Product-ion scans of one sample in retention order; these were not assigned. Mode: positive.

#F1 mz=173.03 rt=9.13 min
'173.030' '5'
'150.014' '100'
'145.035' '3'
'132.004' '23'
'122.019' '69'
'104.008' '2'
'99.003' '12'
'97.008' '3'
'80.993' '1'

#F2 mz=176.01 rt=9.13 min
'176.014' '16'
'166.029' '14'
'158.003' '23'
'148.019' '13'
'138.034' '3'
'130.008' '4'
'125.003' '100'
'106.992' '38'
'97.008' '26'
'78.997' '4'

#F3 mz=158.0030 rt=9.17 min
'158.003' '2'
'148.018' '3'
'130.008' '2'
'125.002' '100'
'120.024' '2'
'106.992' '49'
'97.008' '46'
'78.997' '10'

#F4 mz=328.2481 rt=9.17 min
'328.249' '42'
'322.952' '8'
'310.238' '18'
'304.941' '13'
'272.047' '9'
'176.128' '41'
'158.118' '100'
'140.107' '33'
'95.086' '11'
'81.070' '10'

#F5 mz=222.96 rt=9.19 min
'222.961' '42'
'199.997' '4'
'194.966' '3'
'178.971' '19'
'177.055' '22'
'176.981' '4'
'166.971' '1'
'149.023' '100'

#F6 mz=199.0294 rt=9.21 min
'176.013' '26'
'158.003' '47'
'148.018' '4'
'130.008' '3'
'125.002' '100'
'106.992' '46'
'97.008' '20'
'78.997' '4'

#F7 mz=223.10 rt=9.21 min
'199.997' '4'
'194.966' '3'
'178.971' '19'
'177.055' '22'
'176.981' '5'
'166.971' '1'
'149.023' '100'

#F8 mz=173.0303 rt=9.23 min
'173.030' '5'
'150.014' '100'
'145.035' '3'
'132.003' '23'
'122.019' '68'
'104.008' '2'
'99.003' '12'
'97.008' '3'
'80.993' '1'

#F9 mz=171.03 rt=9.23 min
'166.029' '1'
'148.019' '100'
'143.040' '2'
'130.008' '57'
'120.024' '48'
'102.013' '4'
'97.008' '76'
'78.997' '10'

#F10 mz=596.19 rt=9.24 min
'564.198' '4'
'468.311' '100'
'438.301' '4'
'436.285' '44'
'404.259' '5'
'309.242' '4'
'184.074' '3'
'174.128' '4'
'150.092' '6'
'122.097' '4'

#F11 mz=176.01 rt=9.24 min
'176.014' '17'
'166.029' '16'
'158.003' '23'
'148.019' '13'
'138.034' '4'
'130.008' '4'
'125.003' '100'
'106.992' '37'
'97.008' '25'
'78.997' '4'

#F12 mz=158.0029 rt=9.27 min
'158.003' '2'
'148.018' '3'
'130.008' '2'
'125.002' '100'
'120.024' '2'
'106.992' '48'
'97.008' '44'
'78.997' '10'

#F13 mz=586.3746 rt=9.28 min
'586.376' '93'
'568.364' '100'
'550.354' '82'
'184.133' '30'
'166.123' '45'
'140.107' '33'
'122.096' '14'
'107.049' '13'
'104.107' '9'
'96.081' '14'

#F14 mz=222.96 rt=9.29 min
'222.961' '55'
'199.997' '6'
'196.982' '1'
'194.991' '1'
'194.966' '4'
'178.971' '24'
'177.055' '22'
'176.981' '6'
'166.971' '2'
'149.024' '100'

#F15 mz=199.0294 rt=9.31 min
'176.013' '26'
'158.003' '49'
'148.018' '4'
'130.008' '3'
'125.002' '100'
'106.992' '46'
'97.008' '19'
'78.997' '4'

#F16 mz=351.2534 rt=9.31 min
'351.254' '73'
'291.195' '47'
'259.206' '100'
'241.195' '75'
'235.133' '65'
'175.148' '52'
'161.133' '87'
'121.101' '50'
'105.070' '51'
'95.086' '48'

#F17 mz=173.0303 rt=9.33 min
'173.030' '5'
'150.014' '100'
'145.035' '3'
'132.004' '23'
'122.019' '69'
'104.008' '2'
'99.003' '12'
'97.008' '3'
'80.993' '1'

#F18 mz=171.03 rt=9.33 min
'166.029' '1'
'148.019' '100'
'143.040' '2'
'130.008' '57'
'120.024' '46'
'102.013' '3'
'97.008' '75'
'78.997' '10'

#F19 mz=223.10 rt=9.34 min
'199.997' '7'
'194.991' '1'
'194.966' '4'
'178.971' '26'
'177.164' '2'
'177.055' '21'
'176.981' '7'
'166.972' '2'
'163.112' '2'
'149.024' '100'

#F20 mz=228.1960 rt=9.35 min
'193.159' '33'
'175.148' '85'
'147.117' '14'
'133.101' '25'
'119.086' '18'
'109.101' '66'
'97.101' '32'
'95.086' '100'
'83.086' '39'
'81.070' '39'

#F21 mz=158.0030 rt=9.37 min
'158.003' '2'
'148.018' '3'
'130.008' '3'
'125.002' '100'
'120.024' '2'
'106.992' '49'
'97.008' '45'
'78.997' '11'

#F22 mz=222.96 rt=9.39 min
'222.961' '66'
'199.997' '9'
'194.991' '2'
'194.966' '5'
'178.971' '31'
'177.055' '22'
'176.981' '8'
'166.971' '2'
'163.112' '2'
'149.024' '100'

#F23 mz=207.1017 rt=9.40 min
'207.102' '19'
'189.091' '100'
'161.096' '10'
'147.081' '9'
'133.101' '6'
'119.086' '7'
'115.964' '4'
'109.065' '3'
'105.070' '6'
'91.054' '3'

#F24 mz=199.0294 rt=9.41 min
'176.013' '26'
'158.003' '48'
'148.018' '5'
'130.008' '3'
'125.002' '100'
'106.992' '45'
'97.008' '19'
'78.997' '4'

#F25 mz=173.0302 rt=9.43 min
'173.030' '5'
'150.014' '100'
'145.035' '3'
'132.004' '23'
'122.019' '69'
'104.008' '2'
'99.003' '12'
'97.008' '3'
'80.993' '1'

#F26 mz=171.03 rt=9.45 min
'166.029' '1'
'148.019' '100'
'143.040' '2'
'130.008' '59'
'120.024' '47'
'102.013' '4'
'97.008' '76'
'78.997' '10'

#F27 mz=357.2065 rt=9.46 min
'357.206' '100'
'328.946' '39'
'195.102' '61'
'161.096' '52'
'153.091' '83'
'143.086' '27'
'133.101' '33'
'107.086' '32'
'105.070' '31'
'95.049' '55'

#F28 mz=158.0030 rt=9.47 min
'158.003' '2'
'148.018' '4'
'130.008' '3'
'125.002' '100'
'120.024' '2'
'106.992' '47'
'97.008' '44'
'78.997' '11'

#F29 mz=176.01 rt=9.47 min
'176.014' '17'
'166.029' '18'
'158.003' '23'
'148.019' '16'
'138.034' '5'
'130.008' '4'
'125.003' '100'
'106.992' '37'
'97.008' '27'
'78.997' '4'

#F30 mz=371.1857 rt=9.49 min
'371.184' '27'
'235.133' '13'
'229.086' '10'
'215.071' '10'
'187.076' '11'
'149.060' '13'
'137.060' '13'
'135.044' '13'
'109.065' '100'
'95.049' '21'

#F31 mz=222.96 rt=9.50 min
'222.961' '75'
'199.997' '11'
'194.991' '2'
'194.966' '5'
'178.971' '33'
'177.055' '22'
'176.981' '11'
'163.112' '4'
'149.024' '100'
'135.080' '3'

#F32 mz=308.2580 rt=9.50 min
'290.248' '54'
'290.212' '54'
'164.107' '84'
'146.097' '81'
'134.097' '52'
'110.060' '100'
'105.070' '69'
'95.086' '64'
'93.070' '53'
'81.070' '61'

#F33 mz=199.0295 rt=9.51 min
'176.013' '26'
'158.003' '48'
'148.018' '5'
'130.008' '3'
'125.002' '100'
'106.992' '46'
'97.008' '19'
'78.997' '4'

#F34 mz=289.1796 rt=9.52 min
'289.179' '22'
'271.169' '5'
'231.138' '28'
'224.928' '11'
'205.123' '4'
'175.076' '26'
'151.076' '100'
'137.096' '7'
'119.086' '4'
'109.065' '8'

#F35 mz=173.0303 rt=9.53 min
'173.030' '5'
'150.014' '100'
'145.035' '3'
'132.004' '24'
'122.019' '69'
'104.008' '2'
'99.003' '12'
'97.008' '3'
'80.993' '1'

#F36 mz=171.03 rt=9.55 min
'166.029' '1'
'156.094' '2'
'148.019' '100'
'143.040' '2'
'130.008' '57'
'120.024' '47'
'102.013' '3'
'97.008' '78'
'78.997' '10'

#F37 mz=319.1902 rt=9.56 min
'319.188' '100'
'301.180' '27'
'277.143' '19'
'217.123' '38'
'163.112' '18'
'151.076' '23'
'125.096' '17'
'109.065' '28'
'107.086' '37'
'93.070' '17'

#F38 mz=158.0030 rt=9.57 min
'158.003' '2'
'148.018' '4'
'130.008' '3'
'125.002' '100'
'120.024' '2'
'106.992' '46'
'97.008' '45'
'78.997' '9'

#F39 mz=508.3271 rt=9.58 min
'508.328' '74'
'132.102' '20'
'119.086' '1'
'109.101' '1'
'104.107' '100'
'95.086' '1'
'86.097' '4'
'79.055' '1'

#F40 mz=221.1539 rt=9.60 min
'221.154' '100'
'203.143' '3'
'179.143' '4'
'175.148' '2'
'174.985' '3'
'165.091' '2'
'161.133' '36'
'151.076' '8'
'133.101' '11'
'119.086' '5'

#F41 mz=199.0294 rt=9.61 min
'176.013' '27'
'158.003' '49'
'148.018' '5'
'130.008' '3'
'125.002' '100'
'106.992' '46'
'97.008' '19'
'78.997' '4'

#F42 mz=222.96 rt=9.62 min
'222.961' '78'
'199.997' '14'
'194.991' '3'
'194.966' '6'
'178.971' '36'
'177.055' '22'
'176.981' '14'
'166.972' '2'
'163.112' '3'
'149.024' '100'

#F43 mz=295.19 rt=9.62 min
'295.192' '28'
'239.128' '23'
'221.118' '100'
'203.107' '12'
'193.123' '31'
'175.112' '27'
'161.060' '15'
'139.112' '22'
'101.023' '26'
'85.029' '69'

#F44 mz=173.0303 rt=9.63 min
'173.030' '5'
'150.014' '100'
'145.035' '3'
'132.003' '23'
'122.019' '68'
'104.008' '2'
'99.003' '12'
'97.008' '3'
'80.993' '1'

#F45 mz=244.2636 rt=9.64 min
'244.264' '15'
'226.253' '100'
'111.117' '2'
'97.101' '9'
'83.086' '14'

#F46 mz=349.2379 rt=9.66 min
'349.238' '35'
'257.190' '74'
'239.180' '54'
'229.195' '40'
'215.180' '100'
'173.133' '38'
'159.117' '31'
'145.101' '33'
'131.086' '31'
'105.070' '30'

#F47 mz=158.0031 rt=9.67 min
'158.003' '2'
'148.018' '4'
'130.008' '3'
'125.002' '100'
'120.024' '2'
'106.992' '45'
'97.008' '43'
'78.997' '9'

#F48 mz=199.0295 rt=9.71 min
'176.013' '26'
'158.003' '46'
'148.018' '5'
'130.008' '3'
'125.002' '100'
'106.992' '46'
'97.008' '20'
'78.997' '5'

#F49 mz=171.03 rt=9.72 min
'166.029' '1'
'148.019' '100'
'143.040' '2'
'130.008' '56'
'120.024' '46'
'102.013' '3'
'97.008' '76'
'78.997' '10'

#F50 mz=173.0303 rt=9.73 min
'173.030' '6'
'150.014' '100'
'145.035' '3'
'132.004' '24'
'122.019' '71'
'104.008' '2'
'99.003' '13'
'97.008' '3'
'80.993' '1'

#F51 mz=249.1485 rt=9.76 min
'249.148' '100'
'231.138' '90'
'203.143' '13'
'193.086' '14'
'189.128' '20'
'184.969' '18'
'179.070' '32'
'121.101' '19'
'109.065' '29'
'81.070' '23'

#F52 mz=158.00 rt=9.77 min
'158.003' '2'
'148.019' '4'
'130.008' '3'
'125.003' '100'
'120.024' '2'
'106.992' '45'
'97.008' '45'
'78.997' '10'

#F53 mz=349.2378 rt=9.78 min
'349.239' '48'
'257.190' '97'
'239.180' '62'
'229.195' '52'
'215.180' '100'
'173.133' '44'
'133.101' '41'
'131.086' '45'
'119.086' '45'
'107.086' '41'

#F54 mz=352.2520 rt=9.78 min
'352.253' '27'
'334.241' '100'
'252.269' '14'
'124.006' '67'
'109.101' '11'
'105.996' '9'
'97.101' '5'
'95.086' '15'
'83.086' '6'
'81.070' '13'

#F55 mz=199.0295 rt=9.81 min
'176.014' '28'
'158.003' '49'
'148.019' '5'
'130.008' '3'
'125.003' '100'
'106.992' '45'
'97.008' '19'
'78.997' '4'

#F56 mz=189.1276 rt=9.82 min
'189.128' '100'
'174.104' '4'
'171.117' '83'
'166.029' '15'
'159.117' '20'
'156.094' '32'
'148.019' '7'
'147.117' '4'
'145.101' '13'
'143.086' '4'

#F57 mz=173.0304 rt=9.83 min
'173.030' '5'
'150.014' '100'
'145.035' '3'
'132.004' '23'
'122.019' '68'
'104.009' '2'
'99.003' '12'
'97.008' '3'

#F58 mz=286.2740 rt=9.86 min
'286.274' '100'
'240.269' '1'
'118.086' '15'
'95.086' '1'

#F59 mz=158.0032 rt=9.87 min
'158.003' '2'
'148.019' '5'
'130.008' '3'
'125.003' '100'
'120.024' '2'
'106.992' '45'
'97.008' '46'
'78.997' '10'

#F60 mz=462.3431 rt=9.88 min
'462.343' '100'
'419.217' '1'
'132.102' '20'
'104.107' '99'
'86.097' '3'

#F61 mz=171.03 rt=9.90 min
'166.029' '1'
'148.019' '100'
'143.040' '2'
'130.008' '58'
'120.024' '48'
'102.013' '3'
'97.008' '78'
'78.997' '10'

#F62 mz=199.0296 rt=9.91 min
'176.013' '27'
'158.003' '47'
'148.019' '5'
'130.008' '3'
'125.003' '100'
'106.992' '44'
'97.008' '19'
'78.997' '4'

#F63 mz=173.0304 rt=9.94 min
'173.030' '6'
'150.014' '100'
'145.035' '3'
'132.004' '23'
'122.019' '69'
'104.009' '2'
'99.003' '12'
'97.008' '3'
'80.993' '1'

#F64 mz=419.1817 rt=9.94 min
'419.184' '22'
'378.262' '3'
'227.976' '19'
'209.965' '14'
'199.981' '2'
'171.035' '3'
'148.019' '100'
'130.008' '60'
'120.024' '6'
'97.008' '6'

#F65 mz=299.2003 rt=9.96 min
'299.199' '50'
'199.148' '42'
'197.133' '43'
'189.128' '61'
'171.117' '100'
'157.102' '61'
'143.086' '55'
'131.086' '51'
'119.086' '89'
'105.070' '50'

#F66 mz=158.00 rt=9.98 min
'158.003' '2'
'148.019' '6'
'130.008' '4'
'125.003' '100'
'120.024' '3'
'106.992' '43'
'97.008' '45'
'78.997' '9'

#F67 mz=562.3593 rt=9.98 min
'178.108' '5'
'132.102' '22'
'104.107' '100'
'86.097' '5'

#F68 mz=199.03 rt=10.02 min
'176.014' '28'
'158.003' '47'
'148.019' '6'
'130.008' '3'
'125.003' '100'
'106.992' '44'
'97.008' '19'
'78.997' '4'

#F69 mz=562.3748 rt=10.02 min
'562.375' '79'
'178.108' '6'
'132.102' '24'
'104.107' '100'
'86.097' '4'

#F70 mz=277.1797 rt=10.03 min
'277.180' '6'
'259.169' '6'
'221.118' '46'
'203.107' '20'
'165.055' '100'
'147.044' '72'
'137.060' '7'
'119.086' '3'
'93.070' '3'
'89.060' '4'

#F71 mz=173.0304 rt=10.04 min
'173.030' '6'
'150.014' '100'
'145.035' '4'
'132.004' '24'
'122.019' '69'
'104.009' '2'
'99.003' '12'
'97.008' '3'
'80.993' '1'

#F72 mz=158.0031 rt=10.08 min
'158.003' '2'
'148.019' '6'
'130.008' '4'
'125.003' '100'
'120.024' '3'
'106.992' '42'
'97.008' '45'
'78.997' '8'

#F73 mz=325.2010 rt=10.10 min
'325.203' '4'
'293.175' '9'
'269.138' '19'
'237.112' '94'
'209.118' '100'
'191.107' '5'
'181.122' '3'
'181.050' '5'
'153.055' '9'
'111.044' '5'

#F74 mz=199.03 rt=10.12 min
'176.014' '29'
'158.003' '48'
'148.019' '5'
'130.008' '3'
'125.003' '100'
'106.992' '43'
'97.008' '19'
'78.997' '4'

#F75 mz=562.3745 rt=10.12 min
'562.375' '71'
'178.108' '2'
'133.102' '1'
'132.102' '21'
'131.086' '1'
'104.107' '100'
'95.086' '1'
'95.049' '1'
'86.097' '4'
'81.070' '1'

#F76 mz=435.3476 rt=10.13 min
'412.211' '49'
'267.232' '37'
'163.148' '22'
'155.143' '97'
'137.133' '100'
'123.117' '23'
'109.101' '35'
'107.086' '24'
'95.086' '65'
'81.070' '76'

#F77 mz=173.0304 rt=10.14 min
'173.030' '6'
'150.014' '100'
'145.035' '3'
'132.004' '23'
'122.019' '68'
'104.009' '2'
'99.003' '12'
'97.008' '3'

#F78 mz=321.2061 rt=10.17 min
'321.206' '100'
'289.180' '11'
'219.139' '39'
'191.144' '20'
'119.086' '5'
'107.086' '6'
'105.070' '5'
'97.029' '11'
'93.070' '5'
'81.070' '6'

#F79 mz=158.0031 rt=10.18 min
'158.003' '2'
'148.019' '6'
'130.008' '4'
'125.003' '100'
'120.024' '3'
'106.992' '41'
'97.008' '45'
'78.997' '9'

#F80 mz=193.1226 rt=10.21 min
'193.123' '100'
'165.128' '5'
'133.065' '6'
'123.044' '6'
'105.070' '7'
'95.086' '6'
'95.049' '13'
'91.054' '5'
'81.070' '9'
'81.034' '7'

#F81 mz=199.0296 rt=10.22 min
'176.014' '29'
'158.003' '47'
'148.019' '6'
'130.008' '3'
'125.003' '100'
'120.024' '1'
'106.992' '41'
'97.008' '18'
'78.997' '4'

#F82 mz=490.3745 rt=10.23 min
'490.375' '100'
'178.108' '6'
'132.102' '22'
'104.107' '99'
'86.097' '4'

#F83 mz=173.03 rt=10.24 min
'173.030' '6'
'150.014' '100'
'145.035' '4'
'132.004' '23'
'122.019' '66'
'104.009' '2'
'99.003' '12'
'97.008' '3'
'80.993' '1'

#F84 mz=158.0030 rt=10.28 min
'158.003' '2'
'148.019' '6'
'130.008' '4'
'125.003' '100'
'120.024' '3'
'106.992' '38'
'97.008' '43'
'78.997' '8'

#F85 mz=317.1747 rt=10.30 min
'317.174' '3'
'257.154' '100'
'215.107' '2'
'177.091' '8'
'163.076' '5'
'149.096' '3'
'137.060' '4'
'135.044' '11'
'121.101' '4'
'107.086' '2'

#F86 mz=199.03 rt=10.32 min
'176.014' '30'
'158.003' '45'
'148.019' '6'
'130.008' '3'
'125.003' '100'
'120.024' '1'
'106.992' '41'
'97.008' '18'
'78.997' '4'

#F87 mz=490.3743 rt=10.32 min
'490.375' '87'
'132.102' '20'
'104.107' '100'
'86.097' '4'

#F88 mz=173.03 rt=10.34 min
'173.030' '6'
'150.014' '100'
'145.035' '3'
'132.004' '21'
'122.019' '66'
'104.009' '2'
'99.003' '12'
'97.008' '3'
'80.993' '1'

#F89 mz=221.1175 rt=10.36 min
'221.118' '58'
'203.107' '20'
'193.122' '3'
'179.107' '57'
'175.112' '24'
'165.055' '70'
'161.096' '100'
'137.060' '11'
'133.101' '3'
'105.070' '2'

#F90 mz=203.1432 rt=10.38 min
'203.143' '100'
'185.133' '31'
'170.109' '12'
'161.133' '2'
'161.096' '1'
'159.117' '1'
'157.101' '6'
'156.094' '1'
'143.086' '1'
'119.086' '3'

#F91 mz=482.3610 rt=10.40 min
'482.361' '19'
'184.074' '14'
'125.000' '6'
'104.107' '100'
'86.097' '10'

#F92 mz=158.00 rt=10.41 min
'158.003' '2'
'148.019' '6'
'130.008' '4'
'125.003' '100'
'120.024' '3'
'106.992' '38'
'97.008' '44'
'78.997' '7'

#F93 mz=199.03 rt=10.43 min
'199.030' '1'
'176.014' '31'
'158.003' '47'
'148.019' '6'
'130.008' '3'
'125.003' '100'
'106.992' '39'
'97.008' '18'
'78.997' '3'

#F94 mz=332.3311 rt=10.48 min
'332.331' '100'
'240.269' '27'
'91.054' '45'

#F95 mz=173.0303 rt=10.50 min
'173.030' '7'
'150.014' '100'
'149.941' '1'
'145.035' '3'
'132.004' '19'
'122.019' '64'
'104.009' '2'
'99.003' '11'
'97.008' '3'
'80.993' '1'

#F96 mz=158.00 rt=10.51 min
'158.003' '2'
'148.019' '6'
'130.008' '4'
'125.003' '100'
'120.024' '3'
'106.992' '38'
'97.008' '45'
'78.997' '7'

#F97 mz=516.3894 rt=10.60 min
'516.391' '88'
'132.102' '20'
'104.107' '100'
'103.039' '2'
'89.060' '1'
'87.044' '2'
'86.097' '4'

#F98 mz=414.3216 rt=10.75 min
'397.296' '14'
'271.154' '100'
'209.118' '13'
'165.091' '49'
'147.080' '9'
'133.086' '31'
'121.065' '82'
'93.070' '10'
'89.060' '52'
'85.101' '18'

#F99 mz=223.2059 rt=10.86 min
'223.206' '100'
'153.128' '10'
'125.096' '18'
'111.081' '3'
'107.086' '4'
'97.065' '4'
'95.086' '2'
'93.070' '2'
'83.086' '3'
'83.049' '2'

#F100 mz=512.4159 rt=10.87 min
'495.390' '13'
'447.348' '5'
'327.202' '9'
'301.274' '5'
'257.248' '7'
'177.112' '18'
'133.086' '58'
'117.091' '7'
'89.060' '100'
'85.101' '18'

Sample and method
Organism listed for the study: Pseudonitzschia
MS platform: Q-Exactive
Sample: material: coastal seawater dissolved organic matter; extract: unfiltered; setting: coastal seawater site
Project: Pseudonitzschia Metabolomes
MassIVE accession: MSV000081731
